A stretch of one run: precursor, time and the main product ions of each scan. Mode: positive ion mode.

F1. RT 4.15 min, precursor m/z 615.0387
m/z, Rel. Int.
124.983, 1943
129.018, 3003
234.068, 1943
328.182, 2227
409.012, 2827
423.006, 10000
424.001, 2191
425.043, 2156
425.117, 2085
426.094, 1908

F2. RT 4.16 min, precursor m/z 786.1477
m/z, Rel. Int.
189.003, 1887
210.061, 4924
212.006, 10000
221.017, 3604
308.020, 8452
309.022, 2095
404.032, 9243
405.036, 2622
406.024, 1680
407.031, 3301

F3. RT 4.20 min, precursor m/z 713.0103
m/z, Rel. Int.
186.992, 5547
193.036, 4968
196.980, 3743
230.982, 5161
273.025, 3936
326.984, 3743
401.176, 3936
423.009, 10000
423.502, 5161
520.980, 5869

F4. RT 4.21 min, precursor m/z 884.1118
m/z, Rel. Int.
189.002, 2102
210.056, 3220
212.006, 3018
308.024, 10000
404.036, 6001
405.039, 2781
459.140, 2102
500.042, 5322
500.541, 2610
819.952, 2203

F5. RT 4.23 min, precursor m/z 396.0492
m/z, Rel. Int.
104.069, 4014
126.056, 3450
167.817, 3872
170.052, 4014
184.008, 4365
184.100, 4014
205.115, 10000
253.101, 3733
261.026, 3943
346.041, 3943

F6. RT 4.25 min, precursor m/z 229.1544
m/z, Rel. Int.
105.933, 3196
132.066, 3076
140.065, 3076
142.087, 6392
144.828, 3254
186.098, 3137
191.003, 3433
210.017, 3313
212.010, 3018
229.153, 10000

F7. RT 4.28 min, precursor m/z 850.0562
m/z, Rel. Int.
215.010, 3374
366.681, 2375
530.008, 2458
657.999, 2417
660.021, 2375
676.980, 2500
808.000, 10000
808.073, 3416
809.013, 2625
850.063, 6333

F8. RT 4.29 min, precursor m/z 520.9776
m/z, Rel. Int.
134.025, 1688
139.001, 1556
150.054, 1399
158.990, 1556
212.051, 1556
215.016, 10000
312.964, 1372
329.080, 1477
423.019, 1926
424.007, 1636

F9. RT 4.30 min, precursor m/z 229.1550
m/z, Rel. Int.
116.070, 2874
123.058, 2651
132.103, 2817
142.082, 4033
144.092, 2651
179.998, 2874
184.975, 3206
198.119, 2651
223.004, 2874
229.154, 10000

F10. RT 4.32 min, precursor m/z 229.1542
m/z, Rel. Int.
106.959, 2120
114.089, 2443
142.087, 4700
149.066, 2120
149.102, 2028
151.085, 2305
186.112, 3547
189.076, 2212
212.010, 2305
229.153, 10000

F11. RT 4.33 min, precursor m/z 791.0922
m/z, Rel. Int.
212.010, 2366
308.021, 4302
319.038, 2312
389.014, 4087
404.038, 3306
405.033, 2581
407.026, 10000
409.024, 4678
599.050, 3601
600.059, 3145

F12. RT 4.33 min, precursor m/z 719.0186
m/z, Rel. Int.
142.936, 3481
215.013, 10000
236.996, 6074
317.057, 3652
334.964, 6519
335.011, 2661
391.010, 3242
426.984, 3618
431.008, 2729
508.948, 2524

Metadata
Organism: Mus musculus
MS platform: maXis
Material: feces
Data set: Autism MIA mouse model 20140808
